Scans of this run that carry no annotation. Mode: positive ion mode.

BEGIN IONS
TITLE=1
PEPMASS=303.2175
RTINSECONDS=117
55.058 1
285.295 2
303.217 100
END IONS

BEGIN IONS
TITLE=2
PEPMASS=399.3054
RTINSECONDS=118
138.050 2
151.096 23
199.070 5
299.169 6
303.219 6
319.300 3
321.234 17
333.301 100
336.330 13
338.962 4
350.217 6
350.269 3
350.301 2
350.324 17
399.309 39
END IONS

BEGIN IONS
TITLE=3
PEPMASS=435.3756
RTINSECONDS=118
283.261 10
319.201 2
333.296 3
355.286 9
402.356 11
412.392 14
414.357 100
435.375 3
END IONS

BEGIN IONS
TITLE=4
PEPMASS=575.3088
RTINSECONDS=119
181.027 3
184.074 3
339.287 3
412.390 3
414.360 10
417.300 19
452.377 21
480.347 100
558.319 11
END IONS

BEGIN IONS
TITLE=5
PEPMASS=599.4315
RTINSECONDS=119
240.099 2
319.193 4
339.296 2
414.358 8
417.280 3
417.301 18
452.374 18
458.298 3
480.303 4
480.347 100
498.218 5
515.144 3
558.319 15
558.403 2
575.279 2
575.316 8
575.438 2
599.429 4
END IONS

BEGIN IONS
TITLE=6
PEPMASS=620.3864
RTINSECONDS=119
184.072 30
319.194 12
337.208 8
339.286 3
414.356 10
417.302 18
452.371 19
462.313 5
480.311 5
480.347 100
498.166 3
558.233 4
558.297 7
558.325 3
575.174 4
575.324 14
575.407 8
599.336 9
599.383 3
599.424 15
599.479 4
620.395 41
END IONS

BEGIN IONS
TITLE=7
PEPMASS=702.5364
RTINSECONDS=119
184.074 47
319.194 4
417.306 3
452.376 7
480.349 32
483.395 4
503.298 3
510.364 4
543.184 3
568.303 4
575.310 5
586.304 8
599.440 5
620.337 3
620.371 3
620.400 25
646.242 3
646.279 46
646.357 4
646.411 100
646.484 3
702.536 32
END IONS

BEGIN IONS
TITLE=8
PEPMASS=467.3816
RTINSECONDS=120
59.063 7
239.147 3
266.284 37
284.294 15
319.299 3
336.325 4
364.263 3
369.209 3
409.330 7
420.289 17
421.348 2
438.298 100
467.385 7
END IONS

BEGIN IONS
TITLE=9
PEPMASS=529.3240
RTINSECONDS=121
104.107 5
162.950 2
184.071 2
239.150 3
240.104 4
266.285 32
284.297 19
319.295 4
327.287 3
336.325 3
364.258 4
369.210 6
409.330 9
420.288 22
433.268 3
438.297 100
438.351 4
467.185 6
467.292 2
467.388 13
492.345 10
END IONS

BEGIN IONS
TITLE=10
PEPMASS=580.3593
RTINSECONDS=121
184.073 24
492.342 9
510.355 100
568.405 5
580.361 31
END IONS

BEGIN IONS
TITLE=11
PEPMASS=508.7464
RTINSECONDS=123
60.083 14
104.105 36
184.072 64
195.035 5
367.279 44
380.893 23
448.265 14
448.992 100
491.283 22
491.304 30
END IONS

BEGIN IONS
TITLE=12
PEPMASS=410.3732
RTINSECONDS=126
59.063 52
149.023 1
335.295 6
352.322 10
369.211 2
410.375 100
END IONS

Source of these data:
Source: Rattus norvegicus
Preparation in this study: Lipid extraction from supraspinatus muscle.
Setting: right shoulder
Time: 0 days after surgery
Health: rotator cuff tear
Material: supraspinatus muscle
Data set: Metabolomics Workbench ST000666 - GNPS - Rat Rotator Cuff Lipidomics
